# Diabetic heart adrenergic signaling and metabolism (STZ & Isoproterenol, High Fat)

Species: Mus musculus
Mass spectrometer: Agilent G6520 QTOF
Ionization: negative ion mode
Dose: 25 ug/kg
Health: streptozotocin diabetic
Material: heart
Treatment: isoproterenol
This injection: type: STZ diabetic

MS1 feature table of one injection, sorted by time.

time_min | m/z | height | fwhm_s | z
21.36 | 136.883 | 2.1e3 | 10 | -
21.36 | 419.990 | 1.1e3 | 7 | -
21.38 | 174.939 | 1.4e3 | 9 | -
21.38 | 603.936 | 1.1e3 | 141 | -
21.38 | 748.025 | 1.0e3 | 8 | 1
21.40 | 732.050 | 2.2e3 | 9 | -
21.40 | 440.010 | 1.5e3 | 10 | 1
21.40 | 1058.106 | 1.2e3 | 7 | -
21.41 | 563.941 | 1.2e3 | 5 | -
21.41 | 828.960 | 1.1e3 | 265 | -
21.43 | 640.913 | 1.3e3 | 7 | -
21.45 | 747.295 | 3.2e3 | 11 | 1
21.45 | 1095.331 | 1.2e3 | 9 | 1
21.46 | 734.016 | 1.7e3 | 21 | -
21.46 | 420.952 | 1.3e3 | 29 | -
21.46 | 482.951 | 1.0e3 | 27 | -
21.46 | 445.995 | 8.6e2 | 19 | -
21.48 | 425.999 | 4.4e3 | 17 | -
21.48 | 450.995 | 3.5e3 | 26 | -
21.48 | 577.037 | 2.5e3 | 23 | 1
21.48 | 466.973 | 2.1e3 | 26 | -
21.48 | 267.061 | 1.9e3 | 15 | -
21.48 | 484.961 | 1.9e3 | 15 | -
21.48 | 528.969 | 1.6e3 | 19 | -
21.48 | 1087.057 | 1.5e3 | 19 | 1
21.48 | 658.924 | 1.4e3 | 14 | -
21.48 | 776.990 | 1.2e3 | 26 | 1
21.50 | 426.983 | 2.9e3 | 7 | 1
21.50 | 719.027 | 2.3e3 | 19 | -
21.50 | 1081.052 | 1.4e3 | 18 | 1
21.50 | 640.915 | 1.4e3 | 18 | -
21.50 | 564.938 | 1.3e3 | 16 | -
21.50 | 1103.030 | 1.1e3 | 19 | 1
21.51 | 229.001 | 4.0e3 | 51 | -
21.51 | 739.021 | 3.2e3 | 23 | 1
21.51 | 390.985 | 2.3e3 | 27 | -
21.51 | 510.959 | 1.9e3 | 22 | 1
21.51 | 703.045 | 1.4e3 | 23 | 1
21.51 | 388.980 | 9.0e2 | 16 | -
21.53 | 1065.076 | 4.4e3 | 17 | -
21.53 | 150.970 | 1.8e3 | 25 | -
21.53 | 563.936 | 1.6e3 | 13 | -
21.53 | 138.971 | 1.5e3 | 24 | -
21.53 | 735.014 | 9.3e2 | 22 | -
21.53 | 737.013 | 8.9e2 | 20 | -
21.55 | 577.035 | 2.8e3 | 14 | -
21.55 | 192.979 | 1.4e3 | 24 | -
21.55 | 588.931 | 1.3e3 | 16 | -
21.55 | 292.879 | 9.7e2 | 8 | -
21.55 | 1067.065 | 9.3e2 | 19 | -
21.56 | 350.030 | 1.6e3 | 22 | -
21.56 | 428.965 | 1.1e3 | 5 | -
21.58 | 1066.079 | 1.8e3 | 18 | -
21.60 | 755.008 | 3.7e3 | 20 | 1
21.60 | 267.058 | 1.7e3 | 24 | -
21.61 | 373.019 | 9.8e2 | 26 | -
21.63 | 776.997 | 1.3e3 | 8 | -
21.63 | 432.985 | 1.3e3 | 24 | -
21.64 | 524.924 | 1.8e3 | 12 | -
21.64 | 449.995 | 9.0e2 | 23 | -
21.66 | 178.878 | 2.1e3 | 9 | -
21.68 | 135.886 | 2.2e3 | 8 | -
21.68 | 352.841 | 1.4e3 | 15 | -
21.68 | 428.957 | 1.1e3 | 10 | -
21.69 | 274.868 | 3.9e3 | 13 | 1
21.69 | 192.900 | 3.0e3 | 11 | -
21.69 | 117.921 | 1.7e3 | 8 | -
21.69 | 442.934 | 1.3e3 | 30 | -
21.69 | 132.892 | 9.6e2 | 9 | -
21.71 | 177.885 | 2.1e3 | 8 | -
21.71 | 136.925 | 2.1e3 | 17 | -
21.71 | 270.876 | 1.5e3 | 13 | -
21.73 | 159.882 | 2.3e3 | 11 | -
21.74 | 428.820 | 1.3e3 | 12 | -
21.79 | 388.976 | 1.1e3 | 12 | -
21.81 | 637.090 | 1.7e3 | 6 | 1
21.83 | 168.020 | 3.1e3 | 7 | -
21.84 | 303.069 | 2.7e3 | 8 | 1
21.84 | 311.034 | 2.1e3 | 6 | -
21.84 | 357.068 | 2.1e3 | 14 | -
21.84 | 114.996 | 1.7e3 | 7 | -
21.84 | 202.023 | 1.6e3 | 8 | -
21.84 | 280.000 | 1.5e3 | 8 | -
21.84 | 646.092 | 1.0e3 | 5 | -
21.84 | 241.008 | 9.1e2 | 10 | -
21.86 | 132.022 | 4.6e3 | 8 | -
21.86 | 96.003 | 1.8e3 | 7 | -
21.86 | 227.055 | 1.5e3 | 8 | -
21.86 | 325.092 | 1.4e3 | 10 | -
21.86 | 124.000 | 1.1e3 | 22 | -
21.86 | 246.049 | 8.9e2 | 10 | -
21.88 | 588.122 | 4.1e3 | 6 | 1
21.88 | 228.043 | 1.1e3 | 6 | -
21.88 | 461.258 | 8.3e2 | 9 | -
21.89 | 435.995 | 4.4e3 | 8 | 1
21.89 | 684.112 | 2.4e3 | 10 | 1
21.91 | 597.123 | 4.1e3 | 6 | 1
21.91 | 513.970 | 1.6e3 | 8 | 1
21.91 | 487.263 | 1.0e3 | 56 | 1
21.93 | 422.070 | 1.1e3 | 10 | -
21.94 | 686.096 | 1.8e3 | 11 | 1
21.94 | 346.041 | 9.0e2 | 19 | -
21.96 | 461.249 | 1.2e3 | 25 | -
21.98 | 451.120 | 9.0e2 | 9 | -
21.99 | 364.872 | 1.2e3 | 14 | 1
22.01 | 234.908 | 2.8e3 | 24 | 1
22.01 | 275.004 | 1.9e3 | 8 | -
22.01 | 174.942 | 1.8e3 | 34 | -
22.01 | 287.898 | 1.0e3 | 20 | -
22.03 | 208.923 | 3.4e3 | 22 | -
22.03 | 292.877 | 3.0e3 | 16 | -
22.03 | 233.912 | 3.0e3 | 13 | -
22.03 | 214.903 | 1.5e3 | 18 | -
22.03 | 337.881 | 8.3e2 | 21 | -
22.04 | 288.897 | 2.6e3 | 16 | -
22.04 | 332.014 | 2.2e3 | 7 | -
22.04 | 210.919 | 1.9e3 | 21 | -
22.04 | 310.886 | 1.7e3 | 17 | -
22.08 | 386.970 | 3.4e3 | 8 | -
22.09 | 308.994 | 2.7e3 | 8 | -
22.09 | 157.004 | 2.7e3 | 6 | -
22.09 | 125.016 | 2.4e3 | 9 | -
22.09 | 385.972 | 8.5e2 | 8 | -
22.14 | 579.004 | 2.6e3 | 9 | -
22.16 | 377.978 | 9.5e2 | 22 | -
22.18 | 580.019 | 1.3e3 | 22 | 1
22.18 | 412.064 | 8.8e2 | 20 | -
22.19 | 111.096 | 9.0e2 | 8 | -
22.21 | 116.018 | 3.4e3 | 19 | -
22.21 | 410.065 | 1.3e3 | 23 | -
22.23 | 87.003 | 2.5e3 | 17 | -
22.23 | 296.980 | 2.2e3 | 20 | -
22.23 | 300.002 | 9.4e2 | 18 | -
22.24 | 378.974 | 3.2e3 | 23 | 1
22.26 | 295.981 | 4.6e3 | 20 | -
22.26 | 147.021 | 3.7e3 | 17 | -
22.26 | 300.999 | 3.5e3 | 20 | -
22.26 | 85.023 | 2.9e3 | 18 | -
22.26 | 198.942 | 2.1e3 | 16 | -
22.26 | 154.985 | 2.0e3 | 16 | -
22.28 | 212.990 | 2.6e3 | 14 | -
22.29 | 228.999 | 2.2e3 | 83 | -
22.29 | 425.076 | 1.9e3 | 22 | 1
22.29 | 67.014 | 1.2e3 | 19 | -
22.31 | 411.060 | 4.3e3 | 20 | -
22.36 | 764.020 | 2.1e3 | 10 | 1
22.36 | 449.932 | 1.7e3 | 23 | -
22.42 | 528.905 | 1.1e3 | 27 | -
22.47 | 184.974 | 1.4e3 | 8 | -
22.49 | 461.256 | 8.8e2 | 15 | -
22.49 | 1040.002 | 8.5e2 | 97 | -
22.51 | 311.891 | 8.6e2 | 23 | -
22.52 | 461.251 | 8.9e2 | 27 | -
22.56 | 172.995 | 3.5e3 | 9 | -
22.61 | 214.902 | 1.7e3 | 16 | -
22.61 | 196.964 | 1.3e3 | 9 | -
22.64 | 337.884 | 1.1e3 | 20 | -
22.66 | 352.844 | 8.9e2 | 18 | -
22.67 | 260.908 | 9.4e2 | 7 | -
22.69 | 168.981 | 2.0e3 | 8 | -
22.72 | 198.943 | 2.1e3 | 83 | -
22.74 | 194.899 | 3.0e3 | 41 | -
22.74 | 371.961 | 8.5e2 | 14 | -
22.76 | 272.869 | 2.6e3 | 216 | -
22.82 | 293.877 | 1.0e3 | 34 | -
22.86 | 274.867 | 1.5e3 | 109 | -
22.87 | 294.874 | 8.9e2 | 66 | -
22.87 | 983.956 | 8.4e2 | 7 | -
22.89 | 210.919 | 2.1e3 | 128 | -
22.92 | 287.899 | 1.3e3 | 46 | -
22.95 | 314.890 | 1.0e3 | 55 | -
22.95 | 352.843 | 9.0e2 | 28 | -
22.97 | 196.894 | 1.9e3 | 37 | -
22.99 | 259.907 | 1.4e3 | 96 | -
22.99 | 260.905 | 1.0e3 | 85 | -
22.99 | 380.884 | 8.4e2 | 8 | -
23.07 | 156.936 | 1.4e3 | 95 | -
23.07 | 150.960 | 1.2e3 | 8 | -
23.09 | 168.972 | 2.9e3 | 9 | -
23.09 | 314.892 | 1.0e3 | 45 | -
23.10 | 324.922 | 2.2e3 | 10 | -
23.10 | 78.953 | 1.7e3 | 11 | -
23.12 | 402.895 | 1.4e3 | 6 | -
23.14 | 283.249 | 1.4e3 | 78 | -
23.15 | 207.058 | 1.7e3 | 65 | -
23.17 | 194.903 | 2.0e3 | 7 | -
23.20 | 535.062 | 1.4e3 | 37 | -
23.22 | 262.989 | 1.2e3 | 8 | -
23.22 | 713.144 | 9.8e2 | 8 | -
23.30 | 233.912 | 4.1e3 | 128 | -
23.32 | 370.853 | 9.5e2 | 21 | -
23.34 | 364.873 | 1.9e3 | 84 | -
23.35 | 310.887 | 2.3e3 | 85 | -
23.37 | 418.090 | 1.4e3 | 14 | -
23.39 | 418.094 | 1.5e3 | 12 | 1
23.39 | 314.886 | 9.0e2 | 9 | -
23.40 | 208.923 | 4.5e3 | 125 | -
23.42 | 287.897 | 1.3e3 | 46 | -
23.45 | 983.963 | 1.2e3 | 109 | -
23.47 | 330.901 | 1.0e3 | 33 | -
